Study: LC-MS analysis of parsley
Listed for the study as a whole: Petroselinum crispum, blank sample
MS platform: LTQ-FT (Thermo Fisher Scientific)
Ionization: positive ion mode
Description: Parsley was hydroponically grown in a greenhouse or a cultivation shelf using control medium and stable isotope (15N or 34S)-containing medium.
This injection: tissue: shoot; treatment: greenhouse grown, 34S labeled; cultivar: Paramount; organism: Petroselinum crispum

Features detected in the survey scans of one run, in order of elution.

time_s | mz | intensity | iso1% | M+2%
3129 | 487.194 | 1.7e4 | - | -
3134 | 914.495 | 1.0e5 | 48 | -
3134 | 512.272 | 5.7e4 | - | -
3134 | 295.102 | 4.7e4 | - | -
3134 | 815.389 | 3.8e4 | - | -
3134 | 832.422 | 3.5e4 | - | -
3134 | 317.196 | 1.6e4 | - | -
3138 | 596.256 | 4.1e4 | - | -
3138 | 719.218 | 2.8e4 | - | -
3138 | 711.185 | 1.8e4 | - | -
3138 | 619.278 | 1.6e4 | - | -
3143 | 1045.242 | 4.6e4 | - | -
3143 | 473.145 | 4.4e4 | - | -
3148 | 926.326 | 3.2e4 | - | -
3148 | 402.211 | 1.9e4 | - | -
3157 | 851.258 | 3.7e4 | 37 | -
3162 | 449.238 | 4.4e4 | - | -
3162 | 837.281 | 4.1e4 | - | -
3162 | 287.186 | 2.1e4 | - | -
3166 | 665.173 | 1.0e5 | - | -
3166 | 531.254 | 8.9e4 | - | -
3166 | 821.227 | 7.6e4 | 44 | -
3166 | 1077.251 | 6.0e4 | 65 | -
3166 | 902.271 | 5.5e4 | 54 | -
3166 | 559.145 | 5.5e4 | 31 | -
3166 | 529.257 | 5.3e4 | - | -
3166 | 504.280 | 2.8e4 | - | -
3166 | 577.158 | 2.3e4 | - | -
3166 | 724.181 | 2.3e4 | - | -
3166 | 600.174 | 1.9e4 | - | -
3171 | 446.166 | 5.1e4 | - | -
3177 | 793.219 | 1.4e5 | - | -
3177 | 572.255 | 3.4e4 | - | -
3177 | 485.239 | 2.9e4 | - | -
3177 | 425.093 | 2.5e4 | - | -
3177 | 550.320 | 1.7e4 | - | -
3183 | 641.151 | 1.0e5 | - | -
3183 | 680.443 | 6.8e4 | 32 | -
3183 | 476.176 | 3.1e4 | - | -
3188 | 535.191 | 1.9e5 | - | -
3188 | 781.219 | 1.1e5 | 38 | -
3188 | 533.195 | 1.0e5 | - | -
3188 | 723.179 | 7.7e4 | - | -
3194 | 849.245 | 2.0e5 | 39 | -
3194 | 637.176 | 1.5e5 | 29 | 8
3194 | 503.248 | 3.2e4 | - | -
3194 | 621.144 | 2.9e4 | - | -
3194 | 627.170 | 1.8e4 | - | -
3204 | 783.234 | 7.4e4 | 43 | -
3204 | 724.469 | 5.9e4 | 32 | -
3204 | 427.124 | 3.6e4 | - | -
3204 | 371.252 | 3.0e4 | 55 | -
3208 | 444.150 | 1.4e5 | 23 | -
3208 | 605.113 | 5.9e4 | 30 | -
3208 | 633.255 | 5.1e4 | 38 | 13
3208 | 391.284 | 5.1e4 | - | -
3208 | 490.194 | 3.1e4 | - | -
3208 | 449.238 | 2.5e4 | - | -
3208 | 672.379 | 2.1e4 | - | -
3208 | 287.186 | 1.8e4 | - | -
3208 | 391.102 | 1.7e4 | - | -
3210 | 451.290 | 8.0e4 | 25 | -
3210 | 468.317 | 6.5e4 | 32 | -
3210 | 609.347 | 2.3e4 | - | -
3210 | 289.237 | 2.2e4 | - | -
3214 | 655.353 | 3.0e4 | - | -
3214 | 861.283 | 2.4e4 | - | -
3214 | 416.191 | 1.6e4 | - | -
3214 | 857.213 | 1.6e4 | - | -
3219 | 851.250 | 6.3e4 | 44 | -
3219 | 677.281 | 2.6e4 | - | -
3219 | 741.204 | 2.0e4 | - | -
3219 | 995.372 | 1.7e4 | - | -
3219 | 647.275 | 1.7e4 | - | -
3224 | 224.186 | 5.3e4 | - | -
3224 | 393.265 | 4.6e4 | 35 | -
3224 | 768.493 | 3.9e4 | 32 | -
3224 | 693.165 | 3.0e4 | - | -
3224 | 207.159 | 2.3e4 | - | -
3239 | 442.264 | 1.0e5 | 23 | -
3239 | 479.155 | 7.2e4 | - | -
3239 | 807.198 | 3.0e4 | 47 | -
3239 | 650.209 | 1.6e4 | - | -
3243 | 496.181 | 3.6e4 | - | -
3243 | 642.240 | 3.1e4 | 40 | -
3243 | 999.312 | 3.1e4 | 51 | -
3243 | 592.296 | 3.0e4 | - | -
3243 | 812.520 | 2.6e4 | - | -
3243 | 473.144 | 2.2e4 | - | -
3243 | 507.329 | 1.7e4 | - | -
3246 | 556.203 | 5.1e4 | - | -
3246 | 415.277 | 4.8e4 | 36 | -
3246 | 471.186 | 3.6e4 | - | -
3246 | 831.230 | 2.4e4 | 56 | -
3246 | 940.359 | 1.6e4 | - | -
3251 | 865.350 | 1.1e5 | 40 | -
3251 | 805.220 | 8.1e4 | 41 | -
3251 | 834.319 | 5.7e4 | 38 | -
3251 | 997.431 | 4.2e4 | 46 | -
3251 | 771.213 | 3.7e4 | 43 | -
3251 | 490.169 | 1.8e4 | - | -
3256 | 797.192 | 8.8e4 | 41 | -
3256 | 879.294 | 5.7e4 | - | -
3256 | 619.276 | 4.8e4 | 41 | -
3256 | 880.283 | 4.3e4 | - | -
3256 | 592.166 | 3.3e4 | - | -
3256 | 815.236 | 3.0e4 | - | -
3256 | 575.139 | 2.4e4 | - | -
3256 | 411.093 | 2.3e4 | - | -
3256 | 758.381 | 2.2e4 | - | -
3256 | 605.113 | 1.9e4 | - | -
3261 | 672.192 | 1.2e5 | - | -
3261 | 437.291 | 4.2e4 | 59 | -
3261 | 741.353 | 3.7e4 | 32 | -
3266 | 418.207 | 3.5e4 | - | -
3266 | 341.139 | 2.9e4 | - | -
3266 | 1234.350 | 2.7e4 | - | -
3271 | 595.144 | 1.3e5 | 32 | -
3271 | 598.271 | 7.6e4 | - | -
3271 | 1099.598 | 6.3e4 | 123 | -
3271 | 422.238 | 4.3e4 | - | -
3271 | 707.182 | 4.1e4 | - | -
3271 | 763.209 | 3.6e4 | - | -
3276 | 1099.348 | 3.4e4 | 214 | -
3276 | 995.379 | 3.4e4 | - | -
3276 | 875.256 | 2.8e4 | 42 | -
3276 | 745.232 | 2.0e4 | - | -
3276 | 879.884 | 1.9e4 | - | -
3276 | 879.680 | 1.7e4 | 85 | -
3276 | 954.348 | 1.7e4 | - | -
3276 | 880.479 | 1.7e4 | - | -
3281 | 801.224 | 9.7e4 | 42 | -
3281 | 459.303 | 3.8e4 | 47 | -
3281 | 880.079 | 2.9e4 | - | -
3281 | 504.281 | 1.8e4 | - | -
3286 | 665.171 | 5.6e4 | 28 | -
3286 | 970.370 | 2.8e4 | 66 | -
3291 | 550.323 | 8.7e4 | - | -
3291 | 454.265 | 2.5e4 | - | -
3295 | 526.230 | 1.4e5 | - | -
3295 | 509.202 | 1.2e5 | 27 | -
3295 | 951.350 | 9.5e4 | 51 | -
3295 | 602.292 | 4.0e4 | - | -
3295 | 309.133 | 3.0e4 | - | -
3295 | 481.316 | 2.5e4 | 47 | -
3295 | 476.177 | 2.4e4 | - | -
3299 | 663.115 | 1.8e4 | - | -
3299 | 647.140 | 1.5e4 | - | -
3303 | 685.176 | 1.5e5 | 35 | 12
3303 | 537.291 | 1.0e5 | 26 | -
3303 | 554.317 | 7.8e4 | 30 | -
3303 | 519.280 | 2.5e4 | - | -
3307 | 837.243 | 6.4e4 | 46 | -
3307 | 473.144 | 4.8e4 | 25 | -
3307 | 579.209 | 2.2e4 | - | -
3310 | 1083.429 | 1.9e5 | 51 | 20
3310 | 675.265 | 2.4e4 | - | -
3310 | 754.464 | 1.7e4 | - | -
3317 | 619.276 | 1.1e5 | 34 | -
3317 | 373.139 | 3.7e4 | - | -
3317 | 310.222 | 2.3e4 | - | -
3317 | 877.275 | 1.6e4 | - | -
3321 | 327.108 | 1.7e4 | - | -
3321 | 654.216 | 1.7e4 | - | -
3321 | 456.281 | 1.6e4 | - | -
3321 | 601.265 | 1.6e4 | - | -
3327 | 563.139 | 9.8e4 | 28 | -
3332 | 740.219 | 2.9e4 | - | -
3336 | 1005.266 | 7.3e4 | - | -
3336 | 430.274 | 2.4e4 | - | -
3341 | 797.195 | 4.7e4 | 36 | -
3341 | 800.333 | 2.1e4 | - | -
3345 | 747.250 | 1.6e5 | 47 | -
3345 | 841.218 | 3.9e4 | 50 | -
3345 | 783.308 | 3.2e4 | - | -
3349 | 471.150 | 1.6e5 | 24 | -
3349 | 435.129 | 2.9e4 | - | -
3349 | 639.171 | 2.5e4 | - | -
3352 | 1011.277 | 7.2e4 | - | -
3352 | 847.232 | 5.4e4 | - | -
3352 | 452.285 | 2.4e4 | - | -
3355 | 436.125 | 3.6e4 | - | -
3355 | 354.249 | 2.5e4 | - | -
3355 | 576.094 | 1.8e4 | - | -
3357 | 789.187 | 1.2e5 | 33 | 12
3357 | 953.239 | 1.1e5 | 47 | 20
3357 | 597.102 | 7.2e4 | 27 | -
3357 | 654.091 | 5.7e4 | - | -
3357 | 319.562 | 2.6e4 | - | -
3357 | 1141.379 | 2.4e4 | - | -
3357 | 578.619 | 2.4e4 | - | -
3360 | 581.127 | 6.4e4 | 33 | -
3360 | 586.105 | 3.5e4 | - | -
3360 | 583.101 | 3.2e4 | - | -
3360 | 612.054 | 2.3e4 | - | -
3360 | 377.087 | 1.8e4 | - | -
3360 | 604.203 | 1.7e4 | - | -
3363 | 474.301 | 2.5e4 | - | -
3365 | 1048.306 | 7.7e4 | 54 | -
3368 | 879.288 | 2.1e4 | - | -
